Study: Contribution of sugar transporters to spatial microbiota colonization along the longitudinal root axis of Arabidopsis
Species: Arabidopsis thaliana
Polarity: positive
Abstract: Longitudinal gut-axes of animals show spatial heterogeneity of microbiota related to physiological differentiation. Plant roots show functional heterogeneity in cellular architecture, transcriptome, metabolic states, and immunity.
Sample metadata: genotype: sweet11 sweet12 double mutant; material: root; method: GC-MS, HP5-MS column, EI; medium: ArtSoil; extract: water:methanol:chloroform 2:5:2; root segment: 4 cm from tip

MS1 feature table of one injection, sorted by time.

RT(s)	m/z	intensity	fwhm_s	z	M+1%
1420	450.2	6.3e3	2	1	43
1420	321.1	6.2e3	2	1	34
1420	394.2	5.0e3	2	1	43
1420	271.1	3.1e3	2	-	-
1420	243.1	3.0e3	3	-	-
1420	362.1	3.0e3	2	-	-
1420	205.1	2.9e3	4	-	-
1420	319.1	1.4e3	3	-	-
1420	306.1	1.3e3	2	-	-
1421	361.2	7.0e3	2	-	-
1421	169.0	3.4e3	2	-	-
1421	229.0	1.3e3	3	-	-
1421	401.0	1.4e3	3	-	-
1422	222.1	3.1e3	3	-	-
1422	406.0	1.3e3	8	-	-
1422	429.1	7.4e3	3	1	46
1422	295.1	4.3e3	2	1	33
1422	223.0	2.3e3	3	-	-
1422	503.1	2.6e3	3	-	-
1422	431.1	2.4e3	3	-	-
1422	369.1	2.0e3	2	-	-
1422	415.0	1.9e3	4	1	40
1422	504.1	1.7e3	3	-	-
1422	297.0	1.4e3	3	-	-
1435	84.0	2.1e3	3	-	-
1435	154.0	2.0e3	3	-	-
1435	232.1	1.7e3	4	-	-
1435	165.1	5.8e3	3	-	-
1435	245.2	5.8e3	2	-	-
1435	106.1	5.7e3	3	-	-
1435	169.1	5.0e3	2	-	-
1435	302.2	4.4e3	2	-	-
1435	156.0	3.8e3	3	-	-
1435	176.1	3.4e3	2	-	-
1435	178.1	2.9e3	2	-	-
1435	80.0	2.5e3	3	-	-
1435	239.1	2.2e3	3	-	-
1435	242.1	1.9e3	2	-	-
1435	61.0	1.8e3	3	-	-
1435	68.1	1.6e3	3	-	-
1435	83.1	1.0e4	2	-	-
1435	155.1	1.0e4	2	-	-
1435	146.1	9.9e3	2	-	-
1435	189.1	9.3e3	2	-	-
1435	134.0	8.4e3	2	-	-
1435	329.2	8.2e3	2	1	32
1435	303.3	7.8e3	2	1	29
1435	137.1	7.5e3	2	-	-
1435	132.1	7.3e3	2	-	-
1435	201.1	7.0e3	2	-	-
1435	259.2	6.6e3	2	1	23
1435	108.1	6.6e3	2	-	-
1435	144.1	5.9e3	2	-	-
1435	247.2	5.8e3	2	-	-
1435	214.1	5.6e3	2	-	-
1435	197.1	5.4e3	3	-	-
1435	368.3	5.0e3	2	1	33
1435	136.1	5.0e3	2	-	-
1435	287.2	4.3e3	2	-	-
1435	228.1	4.2e3	2	-	-
1435	241.2	4.1e3	2	-	-
1435	118.1	3.9e3	2	-	-
1435	204.1	3.6e3	3	-	-
1435	181.0	3.4e3	2	-	-
1435	216.1	3.1e3	2	-	-
1435	172.1	2.9e3	2	-	-
1435	70.0	2.6e3	2	-	-
1435	190.1	2.3e3	2	-	-
1435	104.0	2.2e3	3	-	-
1435	126.0	2.1e3	5	-	-
1435	188.1	2.1e3	2	-	-
1435	153.1	2.1e3	2	-	-
1435	167.0	2.0e3	3	-	-
1435	243.1	2.0e3	2	-	-
1435	138.1	1.9e3	2	-	-
1435	168.0	1.9e3	2	-	-
1435	485.4	1.7e3	2	-	-
1435	170.0	1.4e3	2	-	-
1435	152.0	1.4e3	3	-	-
1435	67.1	1.0e4	2	-	-
1435	175.1	9.7e3	2	-	-
1435	117.1	9.5e3	2	-	-
1435	157.1	9.1e3	2	-	-
1435	199.1	7.7e3	2	-	-
1435	261.2	6.8e3	2	1	25
1435	158.1	6.7e3	2	-	-
1435	171.1	6.5e3	2	-	-
1435	162.1	6.4e3	2	-	-
1435	125.1	6.3e3	2	-	-
1435	122.1	6.2e3	2	-	-
1435	187.1	6.1e3	2	-	-
1435	185.1	6.1e3	2	-	-
1435	151.1	6.0e3	2	-	-
1435	354.3	5.9e3	2	-	-
1435	99.1	5.9e3	2	-	-
1435	229.2	5.5e3	2	-	-
1435	227.1	5.5e3	2	-	-
1435	115.0	5.3e3	3	-	-
1435	94.1	4.8e3	2	-	-
1435	195.0	4.5e3	3	-	-
1435	179.1	4.5e3	3	-	-
1435	273.2	4.4e3	2	-	-
1435	205.1	4.2e3	3	-	-
1435	110.0	4.1e3	2	-	-
1435	139.1	4.1e3	2	1	16
1435	231.1	3.7e3	2	-	-
1435	196.0	3.7e3	2	-	-
1435	395.4	3.5e3	2	-	-
1435	92.0	3.3e3	2	-	-
1435	234.2	3.1e3	2	-	-
1435	116.0	3.1e3	3	-	-
1435	183.1	3.1e3	2	-	-
1435	101.0	2.9e3	3	-	-
1435	484.4	2.7e3	2	-	-
1435	182.1	2.7e3	2	-	-
1435	128.1	2.6e3	3	-	-
1435	142.0	2.6e3	3	-	-
1435	367.3	2.6e3	2	-	-
1435	301.2	2.4e3	2	-	-
1435	328.0	2.4e3	8	-	-
1435	353.3	2.3e3	2	-	-
1435	246.1	2.2e3	2	-	-
1435	289.2	2.1e3	2	-	-
1435	339.2	1.7e3	2	-	-
1435	230.1	1.7e3	2	-	-
1435	271.1	1.4e3	3	-	-
1435	165.9	1.3e3	5	-	-
1435	184.0	1.3e3	2	-	-
1436	355.2	9.3e3	3	-	-
1436	174.1	5.5e3	2	-	-
1436	274.2	4.6e3	2	-	-
1436	233.2	4.0e3	2	-	-
1436	288.2	3.6e3	2	-	-
1436	200.1	3.2e3	2	-	-
1436	186.1	3.1e3	2	-	-
1436	141.0	2.9e3	2	-	-
1436	89.0	2.8e3	3	-	-
1436	211.0	2.5e3	3	-	-
1436	315.1	2.3e3	4	-	-
1436	345.2	2.1e3	3	-	-
1436	202.1	1.9e3	2	-	-
1436	194.0	1.9e3	3	-	-
1436	250.1	1.9e3	3	-	-
1436	248.2	1.8e3	3	-	-
1436	284.1	1.7e3	4	-	-
1436	180.0	1.5e3	4	-	-
1436	285.1	1.3e3	3	-	-
1436	291.1	1.3e3	2	-	-
1436	212.1	1.3e3	3	-	-
1436	235.1	3.4e3	2	-	-
1436	198.1	1.8e3	3	-	-
1441	215.1	1.5e3	3	-	-
1454	156.1	1.4e3	3	-	-
1458	204.0	3.2e3	14	-	-
1460	503.1	1.8e3	19	-	-
1461	431.1	1.9e3	15	-	-
1461	369.1	2.2e3	10	-	-
1461	206.1	1.4e3	2	-	-
1461	355.1	9.1e3	24	-	-
1461	430.1	2.9e3	15	-	-
1462	429.1	5.9e3	23	-	-
1462	222.0	2.9e3	15	-	-
1462	356.0	3.6e3	21	-	-
1462	295.1	4.4e3	9	1	29
1464	223.0	2.5e3	19	-	-
1464	97.0	2.8e3	16	-	-
1465	484.4	1.4e3	3	1	47
1468	403.0	1.6e3	21	-	-
1471	97.0	2.4e3	6	-	-
1473	87.0	1.4e3	2	-	-
1476	97.0	2.2e3	9	-	-
1478	165.0	2.1e3	54	-	-
1480	156.9	1.5e3	24	-	-
1480	221.1	1.0e4	3	1	22
1480	369.1	1.9e3	3	-	-
1480	429.1	6.0e3	4	-	-
1480	431.0	2.1e3	3	-	-
1480	355.1	8.9e3	4	1	38
1480	295.1	3.2e3	3	-	-
1480	357.0	2.7e3	3	-	-
1480	504.1	1.3e3	3	-	-
1481	361.1	3.6e3	3	-	-
1481	430.1	2.8e3	3	-	-
1481	415.0	2.1e3	2	-	-
1481	362.1	1.6e3	3	-	-
1481	503.1	2.0e3	3	-	-
1488	97.0	2.6e3	12	-	-
1492	97.0	2.8e3	12	-	-
1492	156.0	1.9e3	25	-	-
1495	158.0	1.3e3	8	-	-
1496	126.0	1.5e3	28	-	-
1497	236.1	4.5e3	3	-	-
1497	219.1	4.3e3	3	-	-
1497	85.1	2.4e3	4	-	-
1497	203.0	1.4e3	4	-	-
1497	179.0	4.9e3	3	1	22
1497	238.0	2.4e3	3	-	-
1497	488.4	2.3e3	3	1	49
1497	71.1	3.2e3	3	-	-
1497	237.0	1.8e3	3	-	-
1497	220.0	1.5e3	2	-	-
1498	99.0	1.4e3	3	-	-
1500	111.0	1.8e3	9	-	-
1504	165.0	2.0e3	54	-	-
1504	97.0	2.6e3	5	-	-
1510	204.1	1.3e3	2	-	-
1512	96.9	2.7e3	48	-	-
1517	156.2	1.4e3	2	-	-
1519	134.0	1.7e3	25	-	-
1526	179.0	1.3e3	1	-	-
1528	129.0	4.1e3	10	-	-
1529	95.0	1.6e3	50	-	-
1530	67.0	1.8e3	41	-	-
1542	183.1	1.4e3	5	-	-
1544	156.0	1.5e3	28	-	-
1549	111.0	1.4e3	11	-	-
1549	163.0	1.6e3	4	-	-
1550	431.0	1.4e3	4	-	-
1550	295.0	2.1e3	4	1	31
1550	221.0	6.6e3	4	1	25
1550	219.0	1.5e3	7	-	-
1550	430.1	1.8e3	4	-	-
1550	357.0	1.6e3	4	-	-
1550	355.1	5.5e3	5	-	-
1550	429.1	3.9e3	5	-	-
1550	415.0	1.3e3	6	-	-
1551	503.1	1.7e3	3	-	-
1551	369.0	1.3e3	3	1	32
1551	356.0	2.3e3	4	-	-
1555	205.9	1.5e3	2	-	-
1556	316.2	6.8e3	3	-	-
1556	176.0	1.2e3	10	-	-
1556	175.1	2.6e3	6	-	-
1562	96.9	2.4e3	14	-	-
1565	403.0	1.3e3	37	-	-
1578	96.9	2.3e3	17	-	-
1587	96.9	2.1e3	5	-	-
1593	219.0	1.6e3	5	-	-
1600	183.1	2.1e3	3	-	-
1601	97.0	2.0e3	3	-	-
